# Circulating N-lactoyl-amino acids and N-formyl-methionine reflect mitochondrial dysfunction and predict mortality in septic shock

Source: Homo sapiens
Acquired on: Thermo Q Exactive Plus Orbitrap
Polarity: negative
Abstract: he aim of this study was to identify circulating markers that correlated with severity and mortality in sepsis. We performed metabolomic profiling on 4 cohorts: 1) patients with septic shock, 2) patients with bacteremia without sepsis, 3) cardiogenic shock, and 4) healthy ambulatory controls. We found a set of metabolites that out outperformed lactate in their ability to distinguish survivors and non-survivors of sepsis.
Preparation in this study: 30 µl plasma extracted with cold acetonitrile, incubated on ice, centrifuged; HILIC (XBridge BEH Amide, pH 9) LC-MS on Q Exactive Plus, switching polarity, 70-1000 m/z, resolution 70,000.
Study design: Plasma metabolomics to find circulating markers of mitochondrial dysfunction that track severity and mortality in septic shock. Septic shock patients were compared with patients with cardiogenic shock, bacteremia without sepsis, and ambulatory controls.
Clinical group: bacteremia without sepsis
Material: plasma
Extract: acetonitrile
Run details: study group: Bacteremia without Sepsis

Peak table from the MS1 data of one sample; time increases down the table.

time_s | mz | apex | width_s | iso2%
183 | 197.093 | 3.1e4 | 17 | -
184 | 212.004 | 3.6e5 | 9 | -
184 | 124.002 | 2.5e5 | 28 | -
184 | 177.040 | 2.2e5 | 11 | -
184 | 172.958 | 2.0e5 | 10 | -
184 | 99.007 | 1.6e5 | 9 | -
184 | 216.033 | 1.2e5 | 11 | -
184 | 121.002 | 9.5e4 | 8 | -
184 | 204.971 | 8.5e4 | 6 | -
184 | 176.984 | 8.4e4 | 9 | -
184 | 181.009 | 8.2e4 | 8 | -
184 | 194.004 | 7.8e4 | 9 | -
184 | 76.970 | 7.5e4 | 13 | -
184 | 305.074 | 7.3e4 | 9 | -
184 | 329.060 | 6.5e4 | 8 | -
184 | 213.002 | 5.5e4 | 6 | -
184 | 188.939 | 5.3e4 | 5 | -
184 | 196.994 | 4.4e4 | 8 | -
184 | 164.978 | 4.4e4 | 6 | -
184 | 148.983 | 4.2e4 | 8 | -
184 | 182.988 | 4.2e4 | 10 | -
184 | 321.095 | 4.1e4 | 14 | -
184 | 270.942 | 3.7e4 | 5 | -
184 | 209.029 | 3.5e4 | 10 | -
184 | 160.994 | 3.4e4 | 5 | -
184 | 101.981 | 3.1e4 | 6 | -
184 | 275.997 | 3.0e4 | 6 | -
184 | 220.945 | 2.9e4 | 5 | -
185 | 157.013 | 1.6e5 | 5 | -
185 | 100.986 | 6.7e4 | 8 | -
185 | 246.981 | 5.5e4 | 6 | -
185 | 191.108 | 4.6e4 | 19 | -
185 | 134.973 | 4.3e4 | 9 | -
185 | 223.020 | 4.2e4 | 10 | -
185 | 165.041 | 3.4e4 | 26 | -
185 | 95.980 | 3.4e4 | 11 | -
185 | 123.056 | 3.4e4 | 29 | -
185 | 191.010 | 3.0e4 | 14 | -
185 | 204.913 | 3.0e4 | 5 | -
185 | 158.989 | 2.4e4 | 14 | -
187 | 116.929 | 4.8e5 | 14 | -
187 | 192.990 | 1.6e5 | 5 | -
187 | 297.051 | 7.7e4 | 8 | -
187 | 117.929 | 6.0e4 | 17 | -
187 | 319.033 | 5.2e4 | 6 | -
187 | 120.057 | 4.4e4 | 37 | -
187 | 344.208 | 4.3e4 | 8 | -
187 | 156.001 | 4.1e4 | 29 | -
187 | 99.957 | 2.8e4 | 6 | -
187 | 135.012 | 2.6e4 | 5 | -
188 | 306.058 | 5.8e5 | 10 | -
188 | 85.030 | 3.2e5 | 21 | -
188 | 435.089 | 2.7e5 | 6 | -
188 | 91.030 | 2.6e5 | 87 | -
188 | 184.985 | 2.3e5 | 8 | -
188 | 97.041 | 2.2e5 | 119 | -
188 | 510.981 | 1.9e5 | 6 | -
188 | 119.947 | 1.5e5 | 6 | -
188 | 202.072 | 1.1e5 | 11 | -
188 | 186.982 | 6.4e4 | 8 | -
188 | 195.087 | 5.5e4 | 7 | -
188 | 360.998 | 5.1e4 | 5 | -
188 | 697.092 | 3.5e4 | 5 | -
189 | 255.060 | 6.1e5 | 5 | -
189 | 303.083 | 4.5e5 | 11 | -
189 | 197.808 | 3.7e5 | 20 | -
189 | 195.811 | 2.9e5 | 20 | -
189 | 199.805 | 1.8e5 | 20 | -
189 | 167.837 | 9.7e4 | 12 | -
189 | 568.940 | 9.5e4 | 5 | -
189 | 512.978 | 9.2e4 | 5 | -
189 | 135.066 | 7.0e4 | 6 | -
189 | 286.068 | 6.5e4 | 10 | -
189 | 425.120 | 6.1e4 | 6 | -
189 | 121.944 | 5.5e4 | 5 | -
189 | 241.218 | 2.7e4 | 27 | -
190 | 96.970 | 7.3e5 | 5 | -
190 | 213.017 | 3.4e5 | 18 | -
190 | 250.949 | 2.1e5 | 6 | -
190 | 465.100 | 2.0e5 | 6 | -
190 | 212.839 | 1.9e5 | 9 | -
190 | 252.946 | 1.3e5 | 6 | -
190 | 201.026 | 1.3e5 | 7 | -
190 | 215.014 | 1.1e5 | 21 | -
190 | 166.860 | 9.4e4 | 8 | -
190 | 115.015 | 8.7e4 | 9 | -
190 | 228.813 | 5.7e4 | 9 | -
190 | 83.014 | 5.2e4 | 11 | -
190 | 118.005 | 3.6e4 | 31 | -
192 | 288.922 | 5.9e5 | 6 | -
192 | 286.925 | 5.6e5 | 6 | -
192 | 210.842 | 4.7e5 | 9 | -
192 | 110.899 | 4.3e5 | 12 | -
192 | 270.798 | 4.0e5 | 9 | -
192 | 149.045 | 4.0e5 | 11 | -
192 | 339.050 | 4.0e5 | 8 | -
192 | 266.804 | 3.4e5 | 9 | -
192 | 154.881 | 3.3e5 | 8 | -
192 | 269.150 | 3.0e5 | 6 | -
192 | 208.845 | 3.0e5 | 9 | -
192 | 290.919 | 2.2e5 | 6 | -
192 | 284.775 | 2.1e5 | 11 | -
192 | 286.771 | 2.0e5 | 8 | -
192 | 443.075 | 1.9e5 | 6 | -
192 | 328.756 | 1.8e5 | 8 | -
192 | 282.777 | 1.4e5 | 9 | -
192 | 226.816 | 1.3e5 | 8 | -
192 | 398.104 | 1.2e5 | 12 | -
192 | 137.892 | 1.1e5 | 14 | -
192 | 337.040 | 1.1e5 | 8 | -
192 | 324.762 | 1.0e5 | 9 | -
192 | 158.021 | 9.9e4 | 6 | -
192 | 314.057 | 9.6e4 | 9 | -
192 | 344.730 | 9.5e4 | 8 | -
192 | 112.896 | 8.5e4 | 9 | -
192 | 136.028 | 8.0e4 | 8 | -
192 | 581.240 | 7.9e4 | 21 | -
192 | 82.030 | 7.3e4 | 12 | -
192 | 158.871 | 6.3e4 | 8 | -
192 | 300.749 | 5.4e4 | 9 | -
192 | 340.737 | 5.3e4 | 7 | -
192 | 356.140 | 5.1e4 | 6 | -
192 | 102.038 | 4.7e4 | 118 | -
192 | 320.163 | 4.7e4 | 6 | -
192 | 302.898 | 4.5e4 | 5 | -
192 | 134.036 | 3.7e4 | 29 | -
192 | 160.868 | 3.4e4 | 5 | -
192 | 226.049 | 3.0e4 | 10 | -
193 | 171.008 | 7.9e5 | 7 | -
193 | 99.020 | 7.8e5 | 12 | -
193 | 85.030 | 6.5e5 | 9 | -
193 | 108.902 | 6.1e5 | 13 | -
193 | 268.801 | 5.4e5 | 9 | -
193 | 188.035 | 4.5e5 | 8 | -
193 | 110.025 | 4.3e5 | 8 | -
193 | 173.004 | 3.9e5 | 9 | -
193 | 98.967 | 3.3e5 | 11 | -
193 | 135.895 | 3.1e5 | 14 | -
193 | 282.033 | 2.3e5 | 8 | -
193 | 200.056 | 1.6e5 | 8 | -
193 | 92.026 | 1.5e5 | 43 | -
193 | 245.139 | 1.4e5 | 12 | -
193 | 272.795 | 1.4e5 | 8 | -
193 | 140.035 | 1.1e5 | 8 | -
193 | 244.059 | 1.1e5 | 7 | -
193 | 271.041 | 1.1e5 | 11 | -
193 | 83.036 | 1.1e5 | 9 | -
193 | 194.906 | 1.0e5 | 12 | -
193 | 168.857 | 1.0e5 | 9 | -
193 | 224.819 | 1.0e5 | 9 | -
193 | 492.992 | 9.9e4 | 9 | -
193 | 257.819 | 9.9e4 | 7 | -
193 | 384.718 | 9.5e4 | 8 | -
193 | 386.715 | 8.5e4 | 8 | -
193 | 112.055 | 8.2e4 | 9 | -
193 | 70.261 | 8.0e4 | 8 | -
193 | 159.030 | 7.8e4 | 23 | -
193 | 342.078 | 7.6e4 | 9 | -
193 | 214.837 | 6.5e4 | 7 | -
193 | 134.047 | 6.4e4 | 24 | -
193 | 400.692 | 6.0e4 | 8 | -
193 | 186.077 | 5.8e4 | 12 | -
193 | 495.117 | 5.8e4 | 5 | -
193 | 156.043 | 5.5e4 | 12 | -
193 | 70.010 | 4.6e4 | 5 | -
193 | 374.081 | 4.5e4 | 13 | -
193 | 323.046 | 4.3e4 | 8 | -
193 | 514.302 | 4.0e4 | 8 | -
193 | 350.033 | 3.9e4 | 5 | -
193 | 617.217 | 3.7e4 | 8 | -
193 | 175.025 | 3.4e4 | 13 | -
193 | 77.015 | 3.3e4 | 16 | -
193 | 156.998 | 3.1e4 | 24 | -
194 | 280.037 | 7.4e5 | 9 | -
194 | 294.993 | 7.0e5 | 8 | -
194 | 71.014 | 4.0e5 | 17 | -
194 | 255.135 | 3.6e5 | 13 | -
194 | 281.020 | 2.5e5 | 8 | -
194 | 281.023 | 2.5e5 | 7 | -
194 | 219.037 | 2.4e5 | 11 | -
194 | 128.023 | 2.3e5 | 26 | -
194 | 222.968 | 2.0e5 | 11 | -
194 | 166.835 | 2.0e5 | 12 | -
194 | 326.759 | 1.7e5 | 9 | -
194 | 113.049 | 1.6e5 | 9 | -
194 | 293.998 | 1.5e5 | 8 | -
194 | 132.900 | 1.5e5 | 14 | -
194 | 144.045 | 1.3e5 | 8 | -
194 | 152.035 | 1.2e5 | 8 | -
194 | 226.997 | 1.1e5 | 13 | -
194 | 261.088 | 1.1e5 | 6 | -
194 | 168.832 | 9.7e4 | 12 | -
194 | 123.902 | 9.6e4 | 15 | -
194 | 342.734 | 9.0e4 | 9 | -
194 | 300.067 | 8.0e4 | 13 | -
194 | 329.152 | 7.8e4 | 11 | -
194 | 239.040 | 7.6e4 | 5 | -
194 | 410.058 | 7.3e4 | 9 | -
194 | 330.754 | 6.9e4 | 8 | -
194 | 211.098 | 6.8e4 | 9 | -
